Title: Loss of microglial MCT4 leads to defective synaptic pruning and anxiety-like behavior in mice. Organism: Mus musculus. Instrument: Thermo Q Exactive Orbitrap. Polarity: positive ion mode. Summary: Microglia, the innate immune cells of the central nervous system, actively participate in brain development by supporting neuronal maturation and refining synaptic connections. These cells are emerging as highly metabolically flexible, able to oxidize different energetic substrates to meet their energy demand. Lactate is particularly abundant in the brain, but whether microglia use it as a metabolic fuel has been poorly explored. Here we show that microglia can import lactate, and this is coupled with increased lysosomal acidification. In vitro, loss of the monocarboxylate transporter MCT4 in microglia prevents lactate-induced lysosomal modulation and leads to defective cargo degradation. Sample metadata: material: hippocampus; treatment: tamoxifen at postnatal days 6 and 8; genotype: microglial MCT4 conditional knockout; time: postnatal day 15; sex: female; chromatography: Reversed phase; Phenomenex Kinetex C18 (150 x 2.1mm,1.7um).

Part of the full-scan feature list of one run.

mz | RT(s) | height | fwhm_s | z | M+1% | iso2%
143.061 | 126 | 3.9e3 | 4 | - | - | -
727.545 | 126 | 3.0e3 | 27 | - | - | -
144.982 | 127 | 4.1e5 | 7 | - | - | -
154.990 | 127 | 1.3e5 | 5 | - | - | -
812.523 | 127 | 2.5e4 | 8 | 1 | 49 | -
343.267 | 127 | 7.5e3 | 3 | - | - | -
233.079 | 127 | 5.9e3 | 4 | - | - | -
260.168 | 127 | 5.4e3 | 2 | - | - | -
81.729 | 127 | 2.8e3 | 4 | - | - | -
650.440 | 127 | 2.7e3 | 6 | - | - | -
111.541 | 127 | 2.6e3 | 8 | - | - | -
208.040 | 127 | 4.5e3 | 3 | - | - | -
268.227 | 127 | 3.7e3 | 3 | - | - | -
132.035 | 128 | 3.3e3 | 5 | - | - | -
420.284 | 128 | 3.0e3 | 6 | - | - | -
278.248 | 128 | 6.2e3 | 3 | - | - | -
338.342 | 128 | 4.8e3 | 6 | - | - | -
374.319 | 128 | 4.1e3 | 4 | - | - | -
225.196 | 128 | 3.9e3 | 2 | - | - | -
116.053 | 129 | 4.6e3 | 2 | - | - | -
364.358 | 129 | 4.0e3 | 4 | - | - | -
74.071 | 130 | 1.8e4 | 2 | - | - | -
84.058 | 130 | 1.5e4 | 5 | - | - | -
197.165 | 130 | 1.0e4 | 2 | - | - | -
84.731 | 130 | 3.5e3 | 7 | - | - | -
413.305 | 130 | 3.3e3 | 4 | - | - | -
294.243 | 130 | 5.3e3 | 2 | - | - | -
281.248 | 130 | 3.7e3 | 5 | - | - | -
213.955 | 131 | 3.2e3 | 6 | - | - | -
186.186 | 132 | 3.3e3 | 3 | - | - | -
345.283 | 132 | 2.7e3 | 12 | - | - | -
124.087 | 133 | 4.2e4 | 8 | - | - | -
281.190 | 133 | 1.2e4 | 2 | - | - | -
251.180 | 133 | 4.5e3 | 3 | - | - | -
280.264 | 133 | 9.7e4 | 2 | 1 | 19 | -
84.508 | 133 | 3.4e4 | 6 | - | - | -
448.342 | 133 | 7.9e3 | 11 | - | - | -
84.506 | 133 | 7.9e3 | 5 | - | - | -
81.393 | 133 | 7.7e3 | 7 | - | - | -
263.237 | 133 | 6.4e3 | 2 | - | - | -
87.062 | 133 | 5.6e3 | 5 | - | - | -
320.257 | 133 | 3.0e3 | 2 | - | - | -
717.518 | 133 | 2.8e3 | 2 | - | - | -
105.042 | 134 | 1.4e5 | 3 | - | - | -
814.536 | 134 | 6.4e3 | 14 | 1 | 60 | -
483.328 | 134 | 5.3e3 | 19 | - | - | -
295.227 | 134 | 4.1e3 | 2 | - | - | -
87.399 | 134 | 3.5e3 | 4 | - | - | -
296.213 | 134 | 3.2e3 | 8 | - | - | -
267.173 | 134 | 1.8e4 | 3 | 1 | 13 | -
94.065 | 134 | 4.3e3 | 3 | - | - | -
144.982 | 135 | 4.5e5 | 8 | - | - | -
146.981 | 135 | 2.0e5 | 6 | - | - | -
365.136 | 135 | 3.4e4 | 2 | - | - | -
381.110 | 135 | 1.3e4 | 2 | - | - | -
385.347 | 135 | 6.4e3 | 3 | - | - | -
375.215 | 135 | 4.4e3 | 13 | - | - | -
296.259 | 135 | 6.6e4 | 3 | 1 | 22 | -
163.076 | 135 | 5.4e4 | 2 | - | - | -
343.155 | 135 | 2.8e4 | 2 | - | - | -
200.201 | 135 | 1.1e4 | 2 | - | - | -
118.065 | 135 | 9.3e3 | 2 | - | - | -
318.241 | 135 | 5.5e3 | 3 | - | - | -
279.232 | 135 | 5.2e3 | 3 | - | - | -
105.042 | 136 | 1.6e5 | 2 | - | - | -
108.081 | 136 | 5.7e3 | 7 | - | - | -
132.035 | 136 | 4.5e3 | 10 | - | - | -
81.988 | 136 | 3.4e3 | 11 | - | - | -
155.155 | 136 | 3.4e3 | 9 | - | - | -
84.731 | 136 | 2.8e3 | 3 | - | - | -
702.544 | 136 | 2.8e3 | 7 | - | - | -
488.359 | 137 | 7.3e3 | 2 | - | - | -
140.082 | 137 | 4.3e4 | 2 | - | - | -
179.093 | 137 | 1.3e4 | 3 | - | - | -
226.217 | 137 | 1.2e4 | 2 | - | - | -
444.332 | 137 | 3.3e3 | 3 | - | - | -
104.107 | 138 | 1.5e5 | 2 | 1 | 5 | -
86.097 | 138 | 2.1e4 | 5 | - | - | -
118.086 | 138 | 1.1e4 | 3 | - | - | -
560.093 | 138 | 7.0e3 | 4 | - | - | -
156.042 | 138 | 6.8e3 | 3 | - | - | -
541.121 | 138 | 6.0e3 | 4 | 1 | 46 | -
101.071 | 138 | 4.1e5 | 13 | - | - | -
76.039 | 138 | 2.4e4 | 27 | - | - | -
84.057 | 138 | 1.6e4 | 8 | - | - | -
321.316 | 139 | 3.4e4 | 3 | 1 | 28 | -
675.677 | 139 | 2.8e4 | 2 | 1 | 45 | -
89.507 | 139 | 1.3e4 | 5 | - | - | -
237.661 | 139 | 9.7e3 | 3 | 2 | 28 | -
84.584 | 139 | 8.7e3 | 3 | - | - | -
519.140 | 139 | 5.8e3 | 3 | 1 | 31 | -
546.375 | 139 | 5.4e3 | 2 | - | - | -
69.070 | 139 | 4.0e3 | 3 | - | - | -
69.069 | 139 | 3.9e3 | 3 | - | - | -
71.084 | 139 | 3.8e3 | 3 | - | - | -
312.326 | 139 | 3.5e3 | 4 | - | - | -
71.085 | 139 | 3.4e3 | 3 | - | - | -
72.043 | 139 | 3.0e3 | 2 | - | - | -
72.044 | 139 | 2.9e3 | 2 | - | - | -
144.982 | 139 | 4.2e5 | 4 | - | - | -
